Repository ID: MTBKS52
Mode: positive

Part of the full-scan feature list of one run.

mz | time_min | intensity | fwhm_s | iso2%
221.028 | 0.88 | 1.3e1 | 3 | -
114.970 | 0.89 | 9.1e0 | 2 | -
513.116 | 0.90 | 2.5e1 | 2 | -
109.028 | 0.94 | 5.5e1 | 3 | -
115.039 | 0.94 | 4.0e1 | 3 | -
1409.428 | 0.94 | 3.3e1 | 3 | -
204.089 | 0.94 | 2.5e1 | 3 | -
351.075 | 0.94 | 1.5e1 | 4 | -
1054.301 | 0.95 | 5.2e1 | 3 | -
360.148 | 0.95 | 4.5e1 | 4 | -
414.041 | 0.95 | 4.0e1 | 6 | -
157.011 | 0.95 | 3.3e1 | 7 | -
561.217 | 0.95 | 3.0e1 | 2 | -
120.064 | 0.95 | 1.6e1 | 6 | -
104.073 | 0.95 | 1.5e1 | 4 | -
175.117 | 0.95 | 1.2e1 | 10 | -
708.207 | 0.96 | 3.6e1 | 5 | -
1409.428 | 0.96 | 3.3e1 | 3 | -
367.097 | 0.96 | 2.6e1 | 5 | -
189.036 | 0.96 | 2.2e1 | 12 | -
525.655 | 0.96 | 3.9e1 | 3 | -
354.106 | 0.96 | 3.6e1 | 4 | -
542.123 | 0.96 | 3.3e1 | 6 | -
370.076 | 0.96 | 3.1e1 | 4 | -
133.054 | 0.96 | 1.8e1 | 4 | -
354.598 | 0.96 | 1.7e1 | 2 | -
487.030 | 0.96 | 1.4e1 | 4 | -
838.146 | 0.97 | 2.9e1 | 5 | -
293.999 | 0.97 | 1.9e1 | 4 | -
859.111 | 0.98 | 6.0e1 | 4 | -
839.125 | 0.98 | 1.6e1 | 3 | -
143.029 | 0.98 | 1.2e1 | 9 | -
306.007 | 0.99 | 3.0e1 | 3 | -
494.010 | 0.99 | 2.7e1 | 4 | -
777.101 | 0.99 | 2.1e1 | 4 | -
275.991 | 1.01 | 5.4e1 | 6 | -
531.059 | 1.01 | 3.0e1 | 5 | -
463.060 | 1.01 | 2.8e1 | 3 | -
807.149 | 1.01 | 1.3e1 | 3 | -
843.114 | 1.01 | 1.0e1 | 4 | -
495.013 | 1.01 | 4.6e1 | 6 | -
875.082 | 1.01 | 9.1e0 | 4 | -
384.077 | 1.02 | 3.0e1 | 5 | -
385.086 | 1.02 | 8.1e0 | 2 | -
591.989 | 1.03 | 8.1e0 | 3 | -
629.928 | 1.04 | 1.0e1 | 5 | -
219.025 | 1.05 | 8.0e0 | 5 | -
141.959 | 1.06 | 2.2e1 | 5 | -
230.985 | 1.06 | 2.2e1 | 5 | -
116.036 | 1.06 | 1.2e1 | 4 | -
393.980 | 1.07 | 2.5e1 | 7 | -
279.043 | 1.07 | 9.1e0 | 3 | -
487.035 | 1.07 | 7.7e0 | 3 | -
157.014 | 1.08 | 3.8e1 | 8 | -
348.066 | 1.08 | 3.3e1 | 9 | -
335.060 | 1.08 | 1.3e1 | 5 | -
134.043 | 1.09 | 1.9e1 | 5 | -
102.094 | 1.09 | 1.1e1 | 11 | -
143.953 | 1.09 | 9.1e0 | 7 | -
433.996 | 1.10 | 8.1e0 | 5 | -
185.006 | 1.11 | 5.2e1 | 7 | -
324.968 | 1.11 | 1.6e1 | 6 | -
232.987 | 1.11 | 8.4e0 | 6 | -
113.963 | 1.12 | 2.5e1 | 4 | -
361.989 | 1.12 | 2.9e1 | 5 | -
531.059 | 1.13 | 2.0e1 | 2 | -
189.041 | 1.13 | 2.0e1 | 4 | -
159.945 | 1.13 | 1.4e1 | 3 | -
111.043 | 1.13 | 7.1e0 | 8 | -
139.038 | 1.14 | 3.1e1 | 2 | -
362.997 | 1.14 | 2.8e1 | 10 | -
116.031 | 1.14 | 7.6e0 | 3 | -
115.041 | 1.15 | 1.9e1 | 14 | -
102.058 | 1.15 | 8.1e0 | 8 | -
396.027 | 1.16 | 2.4e1 | 4 | -
275.986 | 1.17 | 2.5e1 | 7 | -
185.011 | 1.18 | 3.0e1 | 4 | -
275.993 | 1.18 | 2.8e1 | 7 | -
133.055 | 1.18 | 8.1e0 | 5 | -
495.005 | 1.20 | 1.6e1 | 6 | -
158.965 | 1.21 | 2.4e1 | 8 | -
261.049 | 1.21 | 1.1e1 | 5 | -
130.968 | 1.22 | 1.9e1 | 5 | -
143.033 | 1.22 | 1.5e1 | 6 | -
113.966 | 1.23 | 3.2e1 | 21 | -
514.126 | 1.23 | 2.8e1 | 4 | -
141.958 | 1.24 | 5.1e1 | 6 | -
143.959 | 1.24 | 9.8e0 | 5 | -
134.046 | 1.25 | 1.4e1 | 5 | -
185.005 | 1.26 | 2.0e1 | 3 | -
127.042 | 1.26 | 1.9e1 | 10 | -
152.060 | 1.27 | 4.3e1 | 4 | -
259.969 | 1.27 | 1.2e1 | 5 | -
487.039 | 1.28 | 9.1e0 | 3 | -
145.056 | 1.29 | 7.1e0 | 4 | -
119.092 | 1.29 | 1.6e1 | 4 | -
169.995 | 1.29 | 1.0e1 | 5 | -
338.982 | 1.29 | 8.1e0 | 4 | -
308.087 | 1.30 | 5.1e1 | 2 | -
261.057 | 1.30 | 3.2e1 | 3 | -
203.052 | 1.31 | 1.2e1 | 2 | -
152.055 | 1.32 | 2.0e1 | 4 | -
124.039 | 1.34 | 2.8e1 | 4 | -
463.977 | 1.34 | 1.2e1 | 4 | -
439.008 | 1.34 | 1.1e1 | 3 | -
141.019 | 1.34 | 1.1e1 | 4 | -
148.058 | 1.34 | 2.4e1 | 7 | -
129.023 | 1.34 | 1.4e1 | 4 | -
158.961 | 1.35 | 2.7e1 | 7 | -
128.951 | 1.35 | 2.3e1 | 5 | -
451.052 | 1.36 | 1.7e1 | 3 | -
104.108 | 1.37 | 2.2e1 | 12 | -
222.057 | 1.37 | 1.8e1 | 5 | -
113.022 | 1.38 | 2.9e1 | 5 | -
125.024 | 1.38 | 2.0e1 | 4 | -
104.104 | 1.39 | 1.7e1 | 10 | -
101.030 | 1.39 | 9.1e0 | 6 | -
186.962 | 1.39 | 8.5e0 | 8 | -
303.962 | 1.39 | 8.4e0 | 4 | -
145.047 | 1.40 | 1.1e1 | 4 | -
130.966 | 1.41 | 2.0e1 | 9 | -
349.055 | 1.41 | 1.1e1 | 5 | -
229.151 | 1.41 | 1.1e1 | 3 | -
290.130 | 1.41 | 9.1e0 | 4 | -
269.968 | 1.43 | 2.0e1 | 6 | -
465.979 | 1.45 | 2.1e1 | 4 | -
134.042 | 1.45 | 1.2e1 | 7 | -
464.992 | 1.47 | 3.3e1 | 5 | -
118.084 | 1.47 | 7.8e0 | 4 | -
123.007 | 1.48 | 2.7e1 | 3 | -
223.057 | 1.48 | 1.7e1 | 3 | -
452.987 | 1.50 | 3.2e1 | 6 | -
293.569 | 1.50 | 1.7e1 | 3 | -
415.091 | 1.50 | 8.5e0 | 4 | -
147.027 | 1.51 | 4.7e1 | 3 | -
406.139 | 1.51 | 3.9e1 | 3 | -
673.173 | 1.51 | 3.8e1 | 3 | -
201.957 | 1.51 | 2.7e1 | 6 | -
148.056 | 1.51 | 2.4e1 | 6 | -
263.961 | 1.51 | 2.3e1 | 5 | -
392.975 | 1.51 | 1.3e1 | 4 | -
215.014 | 1.51 | 4.6e1 | 4 | -
230.984 | 1.51 | 2.8e1 | 3 | -
175.021 | 1.51 | 2.6e1 | 5 | -
381.077 | 1.51 | 1.8e1 | 5 | -
589.075 | 1.51 | 1.2e1 | 3 | -
229.152 | 1.52 | 5.2e1 | 6 | -
391.967 | 1.52 | 2.4e1 | 3 | -
102.090 | 1.52 | 9.1e0 | 5 | -
115.036 | 1.54 | 8.9e0 | 6 | -
158.965 | 1.55 | 3.7e1 | 4 | -
143.960 | 1.55 | 1.6e1 | 6 | -
153.037 | 1.57 | 1.5e1 | 6 | -
130.048 | 1.60 | 4.6e1 | 4 | -
112.961 | 1.61 | 1.0e1 | 4 | -
186.962 | 1.62 | 1.2e1 | 5 | -
102.091 | 1.62 | 1.2e1 | 3 | -
130.966 | 1.62 | 2.6e1 | 7 | -
104.108 | 1.64 | 1.3e1 | 8 | -
323.090 | 1.64 | 1.0e1 | 6 | -
211.964 | 1.65 | 3.0e1 | 4 | -
157.023 | 1.66 | 1.2e1 | 3 | -
129.013 | 1.67 | 7.4e0 | 5 | -
118.947 | 1.67 | 8.8e0 | 4 | -
127.037 | 1.67 | 7.7e0 | 5 | -
113.968 | 1.68 | 3.0e1 | 4 | -
102.092 | 1.69 | 1.0e1 | 4 | -
104.104 | 1.72 | 8.1e0 | 3 | -
128.951 | 1.73 | 3.2e1 | 20 | -
124.046 | 1.73 | 2.2e1 | 6 | -
148.060 | 1.73 | 1.3e1 | 5 | -
385.093 | 1.74 | 1.3e1 | 4 | -
145.929 | 1.76 | 2.4e1 | 6 | -
130.966 | 1.79 | 2.8e1 | 13 | -
135.945 | 1.80 | 9.1e0 | 8 | -
143.033 | 1.80 | 9.1e0 | 5 | -
130.050 | 1.82 | 5.1e1 | 11 | -
514.126 | 1.82 | 5.0e1 | 4 | -
360.143 | 1.82 | 8.1e0 | 5 | -
323.080 | 1.83 | 4.1e1 | 3 | -
538.120 | 1.83 | 3.6e1 | 7 | -
696.075 | 1.83 | 1.9e1 | 4 | -
290.574 | 1.83 | 1.6e1 | 3 | -
313.567 | 1.83 | 1.4e1 | 6 | -
102.011 | 1.84 | 8.7e0 | 4 | -
158.961 | 1.84 | 5.1e1 | 18 | -
145.016 | 1.85 | 1.5e1 | 4 | -
102.091 | 1.86 | 1.5e1 | 5 | -
213.126 | 1.88 | 1.0e1 | 4 | -
229.153 | 1.89 | 3.9e1 | 13 | -
666.058 | 1.89 | 3.0e1 | 4 | -
485.100 | 1.89 | 1.8e1 | 3 | -
471.036 | 1.89 | 1.6e1 | 4 | -
309.081 | 1.89 | 1.0e1 | 3 | -
119.049 | 1.89 | 4.5e1 | 3 | -
275.564 | 1.89 | 3.0e1 | 3 | -
298.565 | 1.89 | 2.8e1 | 5 | -
328.148 | 1.89 | 1.5e1 | 4 | -
104.104 | 1.89 | 8.6e0 | 4 | -
213.979 | 1.90 | 3.4e1 | 4 | -
